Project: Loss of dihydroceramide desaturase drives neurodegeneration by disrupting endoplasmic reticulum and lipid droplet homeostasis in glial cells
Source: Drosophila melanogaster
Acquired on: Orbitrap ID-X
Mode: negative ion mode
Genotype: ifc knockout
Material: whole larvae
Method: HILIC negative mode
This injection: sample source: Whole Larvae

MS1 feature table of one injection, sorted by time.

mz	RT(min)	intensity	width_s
108.020	3.53	3.4e4	7
152.048	3.53	1.5e4	5
89.025	3.54	1.6e5	4
83.025	3.54	7.4e4	3
88.040	3.54	4.2e4	4
198.954	3.55	1.7e4	46
130.041	3.56	2.0e4	4
72.943	3.56	1.3e4	13
142.999	3.57	6.1e4	19
92.928	3.58	4.6e4	5
196.065	3.59	2.0e4	11
110.940	3.61	3.4e4	54
199.038	3.62	1.4e5	9
92.928	3.62	4.2e4	2
441.117	3.62	3.8e4	11
163.061	3.62	2.5e4	15
156.041	3.62	2.0e4	25
97.041	3.63	8.5e4	3
152.048	3.63	2.7e4	9
112.987	3.64	2.6e4	4
129.019	3.65	8.2e4	13
168.041	3.65	1.5e4	7
134.895	3.66	8.0e4	3
70.946	3.66	1.7e4	12
166.064	3.67	1.4e4	4
89.024	3.68	1.7e5	9
208.986	3.68	1.3e5	53
97.041	3.68	8.0e4	7
142.999	3.68	7.3e4	7
229.997	3.68	2.1e4	28
210.983	3.69	4.2e4	48
141.031	3.69	3.2e4	30
112.988	3.69	1.4e4	13
98.967	3.70	9.3e4	18
134.895	3.70	8.1e4	2
92.025	3.70	5.4e4	5
121.041	3.70	4.0e4	29
157.052	3.70	2.6e4	3
267.065	3.70	2.3e4	3
142.999	3.71	8.2e4	7
98.967	3.71	9.9e4	2
135.031	3.71	8.0e4	5
99.009	3.71	7.3e4	11
91.022	3.71	4.9e4	17
111.009	3.71	3.3e4	36
159.031	3.71	3.0e4	31
196.065	3.71	2.2e4	7
156.041	3.71	2.0e4	22
228.010	3.71	1.6e4	16
173.489	3.72	1.9e4	5
88.040	3.74	4.5e4	11
90.010	3.74	4.3e4	17
226.013	3.74	3.5e4	29
573.128	3.74	2.4e4	3
228.000	3.75	6.2e4	29
166.064	3.75	3.8e4	5
441.118	3.75	1.9e4	7
98.967	3.76	1.0e5	5
141.021	3.76	6.4e4	28
202.071	3.76	4.4e4	6
157.052	3.76	2.8e4	6
134.074	3.76	2.7e4	6
864.322	3.77	1.5e4	7
88.040	3.78	4.4e4	6
136.052	3.78	2.1e4	101
535.152	3.78	2.7e4	3
173.488	3.78	2.2e4	4
865.323	3.78	1.6e4	5
571.132	3.79	1.7e5	8
135.031	3.79	1.4e5	5
268.071	3.79	9.1e4	13
279.039	3.79	4.3e4	2
535.156	3.79	3.0e4	9
194.082	3.79	2.1e4	3
178.064	3.79	1.3e4	6
83.025	3.80	7.8e4	2
506.167	3.81	2.4e4	7
864.655	3.81	2.1e4	4
840.004	3.81	1.4e4	7
131.084	3.81	1.4e4	12
304.047	3.81	1.4e4	8
135.031	3.81	1.2e5	4
97.041	3.81	7.5e4	3
202.072	3.81	4.8e4	2
89.024	3.82	1.5e5	4
98.967	3.82	1.1e5	4
269.078	3.82	5.8e4	12
134.074	3.83	2.9e4	7
864.990	3.83	2.5e4	3
267.083	3.84	3.4e4	7
166.064	3.85	6.1e4	10
573.130	3.85	3.9e4	4
572.135	3.85	2.6e4	4
168.061	3.86	2.1e4	18
202.071	3.88	2.9e4	4
255.033	3.88	2.5e4	6
305.018	3.88	2.0e4	27
506.167	3.88	1.9e4	4
196.065	3.88	1.7e4	4
83.025	3.88	7.1e4	7
210.983	3.88	2.3e4	12
267.084	3.89	1.6e4	8
500.659	3.90	1.8e4	5
254.698	3.91	6.5e4	8
134.047	3.91	3.2e4	28
366.082	3.91	2.7e4	7
367.105	3.91	2.6e4	6
283.030	3.91	2.6e4	14
487.650	3.92	2.5e4	7
344.035	3.92	1.6e4	8
97.041	3.95	7.9e4	3
83.025	3.95	6.1e4	2
487.651	3.95	1.9e4	5
486.642	3.95	1.3e4	7
201.054	3.96	3.3e4	9
196.065	3.96	1.8e4	5
215.029	3.96	1.4e4	3
256.094	3.97	5.2e4	5
208.935	3.97	2.2e4	28
198.954	3.97	1.3e4	8
267.067	3.97	1.3e4	3
214.028	3.97	1.3e4	11
166.064	3.98	5.4e4	5
388.172	3.98	3.1e4	5
202.057	3.98	1.3e4	4
152.996	3.99	6.0e4	7
130.957	3.99	2.3e4	74
134.061	3.99	1.8e4	81
148.063	3.99	1.6e4	7
686.142	3.99	1.4e4	4
169.098	3.99	1.5e4	16
173.057	4.01	7.4e4	5
92.928	4.01	4.6e4	26
130.041	4.01	2.1e4	5
202.055	4.01	1.7e4	7
70.946	4.01	1.7e4	6
164.012	4.01	1.5e4	34
174.077	4.02	7.2e4	5
187.098	4.02	6.2e4	5
233.078	4.02	3.8e4	6
155.046	4.02	3.3e4	7
188.093	4.02	2.8e4	5
273.062	4.02	2.7e4	7
255.110	4.02	2.4e4	6
149.045	4.03	1.4e5	3
163.061	4.03	8.3e4	5
116.072	4.03	7.5e4	5
237.088	4.03	7.7e4	4
278.125	4.03	5.9e4	5
314.101	4.03	2.1e4	4
124.988	4.03	2.0e4	6
130.041	4.03	2.0e4	2
295.130	4.03	1.7e4	5
149.046	4.04	1.9e5	6
97.041	4.04	6.7e4	4
132.868	4.04	5.8e4	10
125.036	4.04	3.4e4	4
247.002	4.04	2.2e4	5
219.087	4.04	1.3e4	5
98.967	4.05	1.2e5	8
205.083	4.05	9.7e4	5
129.019	4.05	6.5e4	16
202.072	4.05	3.3e4	8
132.030	4.05	2.2e4	6
199.028	4.05	2.0e4	5
251.078	4.05	1.7e4	8
161.057	4.05	1.6e4	4
75.009	4.05	1.4e4	8
81.046	4.05	1.3e4	5
293.114	4.06	1.1e5	5
180.059	4.06	1.1e5	5
249.062	4.06	8.3e4	5
112.986	4.06	4.6e4	56
315.072	4.06	4.1e4	5
116.035	4.06	4.1e4	8
305.081	4.06	3.9e4	5
258.073	4.06	3.6e4	4
91.022	4.06	3.4e4	6
246.110	4.06	2.8e4	6
242.078	4.06	2.6e4	5
171.103	4.06	2.6e4	6
157.052	4.06	2.5e4	3
299.100	4.06	2.0e4	4
217.083	4.06	2.0e4	4
196.038	4.06	1.9e4	6
319.096	4.06	1.9e4	5
177.040	4.06	1.8e4	10
181.029	4.06	1.6e4	6
145.062	4.06	1.5e4	5
102.020	4.06	1.4e4	25
209.067	4.07	6.7e4	5
90.010	4.07	3.9e4	5
144.045	4.07	2.9e4	10
260.089	4.07	2.2e4	4
279.099	4.07	2.1e4	7
310.096	4.07	2.0e4	5
205.035	4.07	1.4e4	4
153.092	4.07	1.4e4	6
98.967	4.07	1.1e5	5
83.025	4.07	6.8e4	4
